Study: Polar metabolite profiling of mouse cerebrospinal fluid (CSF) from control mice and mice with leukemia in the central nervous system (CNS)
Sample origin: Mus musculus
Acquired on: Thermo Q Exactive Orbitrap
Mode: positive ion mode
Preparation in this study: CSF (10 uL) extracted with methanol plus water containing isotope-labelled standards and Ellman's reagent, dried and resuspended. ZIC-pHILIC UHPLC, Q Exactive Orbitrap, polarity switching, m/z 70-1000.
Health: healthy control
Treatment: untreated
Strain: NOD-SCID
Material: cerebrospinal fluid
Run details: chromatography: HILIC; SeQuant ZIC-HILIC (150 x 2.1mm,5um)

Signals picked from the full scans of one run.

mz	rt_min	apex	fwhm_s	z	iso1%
305.097	7.22	1.2e6	13	-	-
299.075	7.22	1.2e6	10	-	-
314.086	7.22	1.2e6	14	-	-
241.081	7.22	1.1e6	17	-	-
317.097	7.22	1.1e6	10	-	-
166.061	7.22	1.1e6	6	-	-
226.071	7.22	1.1e6	13	-	-
287.087	7.22	1.1e6	14	-	-
299.086	7.22	1.1e6	11	-	-
125.034	7.22	1.0e6	5	-	-
310.163	7.22	9.5e5	10	-	-
270.060	7.22	9.4e5	13	-	-
316.113	7.22	8.7e5	13	-	-
422.128	7.22	8.0e5	11	-	-
284.076	7.22	7.4e5	17	-	-
305.086	7.22	7.4e5	8	-	-
391.086	7.22	7.4e5	17	-	-
288.118	7.22	7.0e5	10	-	-
287.123	7.22	7.0e5	119	-	-
212.055	7.22	6.8e5	19	-	-
283.092	7.22	6.7e5	21	-	-
272.123	7.22	6.7e5	13	-	-
342.081	7.22	6.4e5	11	-	-
561.994	7.22	6.2e5	8	-	-
158.058	7.22	6.2e5	8	-	-
359.060	7.22	6.0e5	11	-	-
354.102	7.22	6.0e5	13	-	-
168.011	7.22	5.7e5	14	-	-
180.076	7.22	5.5e5	14	-	-
386.118	7.22	5.5e5	11	-	-
240.050	7.22	5.4e5	16	-	-
328.113	7.22	5.1e5	13	-	-
229.118	7.22	5.1e5	19	-	-
340.113	7.22	4.9e5	11	-	-
275.075	7.22	4.8e5	52	-	-
123.096	7.22	4.7e5	14	-	-
209.092	7.22	4.7e5	11	-	-
331.064	7.22	4.4e5	16	-	-
268.081	7.22	4.3e5	17	-	-
434.128	7.22	4.3e5	19	-	-
205.082	7.22	4.1e5	13	-	-
357.092	7.22	3.9e5	11	-	-
376.123	7.22	3.8e5	22	-	-
188.074	7.22	3.7e5	16	-	-
295.092	7.22	3.6e5	6	-	-
140.070	7.22	3.6e5	54	-	-
210.076	7.22	3.5e5	16	-	-
170.081	7.22	3.1e5	21	-	-
336.091	7.22	2.9e5	6	-	-
388.086	7.22	2.5e5	8	-	-
302.086	7.25	2.2e6	14	-	-
215.102	7.25	2.0e6	24	-	-
183.076	7.25	2.0e6	40	-	-
199.071	7.25	2.0e6	14	-	-
303.081	7.25	1.9e6	10	-	-
233.065	7.25	1.8e6	11	-	-
333.081	7.25	1.3e6	14	-	-
277.102	7.25	1.3e6	17	-	-
258.060	7.25	1.2e6	11	-	-
361.075	7.25	9.8e5	13	-	-
341.097	7.25	8.1e5	14	-	-
273.060	7.25	7.8e5	11	-	-
385.075	7.25	7.1e5	11	-	-
363.091	7.25	6.1e5	11	-	-
266.077	7.25	5.8e5	8	-	-
298.091	7.25	5.2e5	19	-	-
171.040	7.25	5.0e5	10	-	-
290.134	7.25	4.9e5	25	-	-
480.133	7.25	4.8e5	8	-	-
187.107	7.25	4.8e5	25	-	-
88.039	7.25	4.6e5	14	-	-
296.076	7.25	4.0e5	8	-	-
278.123	7.25	3.9e5	24	-	-
348.091	7.25	3.6e5	10	-	-
298.102	7.25	3.5e5	27	-	-
291.070	7.25	3.0e5	24	-	-
120.030	7.25	2.8e5	16	-	-
103.039	7.28	1.7e6	17	-	-
345.081	7.28	9.7e5	43	-	-
255.049	7.28	9.0e5	10	-	-
371.053	7.28	7.7e5	8	-	-
85.028	7.28	7.1e5	21	-	-
425.139	7.28	5.9e5	6	-	-
378.102	7.28	5.5e5	13	-	-
194.066	7.28	4.1e5	10	-	-
371.108	7.28	3.3e5	11	-	-
390.102	7.28	3.2e5	13	-	-
326.086	7.28	3.2e5	17	-	-
306.081	7.30	1.8e6	11	-	-
347.096	7.30	9.5e5	19	-	-
140.034	7.30	8.7e5	10	-	-
242.124	7.30	8.6e5	21	-	-
289.091	7.30	7.6e5	19	-	-
120.069	7.30	7.6e5	14	-	-
452.139	7.30	6.0e5	11	-	-
394.133	7.30	5.9e5	17	-	-
151.050	7.30	5.5e5	11	-	-
154.097	7.30	5.5e5	91	-	-
348.128	7.30	5.2e5	27	-	-
297.107	7.30	4.8e5	29	-	-
